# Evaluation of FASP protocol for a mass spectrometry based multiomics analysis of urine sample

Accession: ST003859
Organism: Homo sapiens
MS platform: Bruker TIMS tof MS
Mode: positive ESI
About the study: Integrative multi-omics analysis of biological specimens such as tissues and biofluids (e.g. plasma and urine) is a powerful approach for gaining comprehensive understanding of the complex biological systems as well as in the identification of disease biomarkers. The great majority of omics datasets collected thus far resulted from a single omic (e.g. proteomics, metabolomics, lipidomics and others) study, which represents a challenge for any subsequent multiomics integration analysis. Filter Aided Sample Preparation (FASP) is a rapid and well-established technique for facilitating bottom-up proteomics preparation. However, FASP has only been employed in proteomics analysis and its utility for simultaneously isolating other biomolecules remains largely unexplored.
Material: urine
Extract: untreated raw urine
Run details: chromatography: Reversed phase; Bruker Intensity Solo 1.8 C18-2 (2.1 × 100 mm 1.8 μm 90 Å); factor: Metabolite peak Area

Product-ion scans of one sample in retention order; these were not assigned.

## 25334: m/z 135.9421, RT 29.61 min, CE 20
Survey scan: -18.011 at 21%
high: [40.840,41.712,47.764,55.932,56.850,103.886,128.299,128.659,130.419]

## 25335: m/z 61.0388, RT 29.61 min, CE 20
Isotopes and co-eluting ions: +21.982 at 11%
high: [45.540,58.646]

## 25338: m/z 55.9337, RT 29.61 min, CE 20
high: [51.999]

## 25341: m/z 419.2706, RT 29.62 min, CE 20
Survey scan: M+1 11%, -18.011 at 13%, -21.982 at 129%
high: [285.860,419.271]
mid: [64.952,81.922,202.025,264.033,268.959,332.336,341.661,346.038,373.137,379.767,397.903,403.251]

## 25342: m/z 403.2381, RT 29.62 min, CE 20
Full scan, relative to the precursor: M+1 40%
high: [191.865,282.865,283.900,320.878,326.944,403.237]
mid: [103.998,109.121,144.998,244.906,257.192,263.823,332.726,367.729]

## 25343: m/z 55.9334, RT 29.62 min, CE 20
high: [43.154,51.240]

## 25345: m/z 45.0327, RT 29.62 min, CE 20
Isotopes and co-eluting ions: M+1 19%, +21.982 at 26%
high: [43.129]

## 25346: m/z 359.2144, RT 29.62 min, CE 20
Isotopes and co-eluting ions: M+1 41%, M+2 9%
high: [207.891,222.844,359.216]
mid: [160.862,177.205,193.988,292.792]

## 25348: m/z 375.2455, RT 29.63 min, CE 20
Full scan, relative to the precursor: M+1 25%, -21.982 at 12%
high: [57.071,375.246]
mid: [83.897,85.096,88.928,132.920,186.037,247.978,249.100,295.796]

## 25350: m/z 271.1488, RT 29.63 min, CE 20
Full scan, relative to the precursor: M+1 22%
high: [55.936,120.952,140.950,162.898,166.955,180.920]
mid: [55.033,117.041,159.828,211.896]

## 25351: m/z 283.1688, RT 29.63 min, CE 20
high: [45.033,55.055]
mid: [43.017,44.014,57.068,104.944,135.117,166.913,267.140]

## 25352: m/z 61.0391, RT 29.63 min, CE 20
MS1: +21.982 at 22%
high: [40.199,54.606]

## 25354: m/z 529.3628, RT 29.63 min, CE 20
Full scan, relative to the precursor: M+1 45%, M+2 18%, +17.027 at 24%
high: [44.031,45.032,45.038,122.101,202.081,209.112,263.774,359.204,403.231]
mid: [61.975,68.056,237.001,239.053,281.706,303.323,328.972,328.986,343.668,366.344,393.332,397.138,407.326,426.046,431.941,447.237,448.661,473.450,521.067]

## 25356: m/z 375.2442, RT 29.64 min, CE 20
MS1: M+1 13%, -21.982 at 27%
high: [375.244]
mid: [189.110,217.987,286.879]
low: [90.994,111.038,165.812,175.996,178.077,178.816,182.160,197.842,212.918,260.997,278.890,283.164,288.927,313.836,320.163,356.279]

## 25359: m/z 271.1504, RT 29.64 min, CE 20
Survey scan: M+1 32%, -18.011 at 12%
high: [41.042,91.057,138.964]
mid: [178.799]

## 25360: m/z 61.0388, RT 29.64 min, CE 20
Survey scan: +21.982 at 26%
high: [46.873,51.058]

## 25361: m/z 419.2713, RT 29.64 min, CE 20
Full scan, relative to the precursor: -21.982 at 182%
high: [199.131,277.841,299.857,419.270]
mid: [45.974,125.162,184.070,188.982,262.220,300.758,311.871,323.123,364.283,364.787,412.385]

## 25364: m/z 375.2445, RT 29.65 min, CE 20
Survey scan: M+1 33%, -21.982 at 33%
high: [211.878,375.243]
mid: [102.885,113.918,148.112,180.974,193.918,201.985,249.108,259.066,264.912,268.099,293.239,334.287]

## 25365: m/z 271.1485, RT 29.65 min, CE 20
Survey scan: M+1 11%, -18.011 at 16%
high: [55.933,134.890,150.913,166.998]
mid: [128.121,182.065,186.913,193.778,216.164,258.896]

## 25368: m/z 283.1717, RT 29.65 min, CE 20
high: [43.054,45.032,57.069,79.053,128.105]
mid: [53.127,62.411,64.172,69.265,88.626,94.986,135.438,154.699,157.373,159.256,165.672,176.854,194.942,259.638,283.169]

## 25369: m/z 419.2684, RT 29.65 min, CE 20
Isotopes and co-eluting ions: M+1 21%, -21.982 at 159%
high: [61.039,222.932,311.302,315.827,419.272]
mid: [82.016,156.806,166.071,171.033,179.148,180.860,195.818,208.247,225.917,263.313,291.175,317.999,410.450,415.795]

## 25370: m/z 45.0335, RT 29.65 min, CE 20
high: [42.896]

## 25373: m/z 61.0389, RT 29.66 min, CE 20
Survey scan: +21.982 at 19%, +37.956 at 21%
high: [44.012]
mid: [57.801]

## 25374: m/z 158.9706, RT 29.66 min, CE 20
high: [56.941]
mid: [46.179,49.118,57.013,63.632,72.686,74.195,91.438,103.374,109.677,109.992,112.072,120.746,133.903,140.815]

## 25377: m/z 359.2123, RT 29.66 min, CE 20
high: [57.069,184.946,359.213]
mid: [133.857,184.839,187.860,221.933,240.942,310.894,322.115,334.172]

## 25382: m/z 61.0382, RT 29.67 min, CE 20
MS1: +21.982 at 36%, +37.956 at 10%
high: [46.179,50.050,57.725]

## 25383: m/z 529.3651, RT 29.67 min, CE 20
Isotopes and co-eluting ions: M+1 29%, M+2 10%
high: [89.057,291.229,452.913]
mid: [40.931,41.948,189.877,197.789,204.998,252.935,254.297,307.247,313.182,371.034,391.306,399.372,409.251,459.546,460.706,511.767]

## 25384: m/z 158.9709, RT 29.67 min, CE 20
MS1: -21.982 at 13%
high: [56.942,59.048]
mid: [57.079,102.020,108.859,118.058]

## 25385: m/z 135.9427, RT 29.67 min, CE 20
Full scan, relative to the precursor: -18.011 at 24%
high: [56.130,60.169,63.249,70.175,85.933,92.631,109.654,119.421,128.125]

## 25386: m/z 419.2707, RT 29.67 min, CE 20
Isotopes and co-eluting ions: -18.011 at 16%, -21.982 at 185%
high: [346.893,347.837,419.267]
mid: [99.060,101.123,116.976,146.103,155.047,233.079,254.161,293.837,305.838,339.248,350.061,351.121]

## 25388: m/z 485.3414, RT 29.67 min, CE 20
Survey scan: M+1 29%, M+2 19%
high: [45.033,61.038,121.066,229.212,286.844,335.161,359.203,408.873]
mid: [103.114,134.179,181.177,193.988,289.290,375.246,376.695,380.325,396.963,453.100,457.796,478.450]

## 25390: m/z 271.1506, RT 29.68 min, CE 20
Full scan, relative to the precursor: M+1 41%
high: [67.932,167.932,217.004,254.240]
mid: [57.964,119.143,145.917,154.094,214.029,268.794]

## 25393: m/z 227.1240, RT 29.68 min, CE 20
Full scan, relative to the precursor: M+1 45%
high: [51.023]
mid: [104.957,127.847,197.065]

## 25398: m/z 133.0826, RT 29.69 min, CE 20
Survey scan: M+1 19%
high: [40.018,46.685,49.316,62.999,78.412,80.359,104.727,106.653,113.757,115.696,116.740]

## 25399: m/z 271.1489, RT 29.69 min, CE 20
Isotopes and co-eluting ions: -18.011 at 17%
high: [43.054,51.021,129.969]
mid: [62.044,76.111,91.081,131.012,211.966]

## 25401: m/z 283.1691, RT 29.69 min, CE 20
high: [41.039,45.032,57.069]
mid: [71.085,81.069]
low: [47.979,54.006,60.433,67.673,74.498,89.180,89.620,99.897,146.415,157.484,190.207,201.057,252.156,275.243]

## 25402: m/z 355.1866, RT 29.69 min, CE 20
high: [45.033,252.947]
mid: [55.990,59.029,93.956,133.961,135.830,163.167,207.966,229.812,282.213,298.060]

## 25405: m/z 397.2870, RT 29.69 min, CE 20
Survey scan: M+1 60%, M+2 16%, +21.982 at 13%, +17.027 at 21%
high: [45.032,45.039,58.073,61.038,62.042,71.083,89.064,121.063,165.087,209.110]
mid: [87.902,98.126,168.880,255.981,268.737,288.073,304.103,322.146,323.688,325.699,361.869,376.226,384.012]

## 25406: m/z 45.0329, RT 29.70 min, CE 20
high: [40.263,42.799]

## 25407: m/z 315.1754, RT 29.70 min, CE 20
high: [45.033,61.038,177.030,268.997]
mid: [81.976,225.020,235.022,292.222]
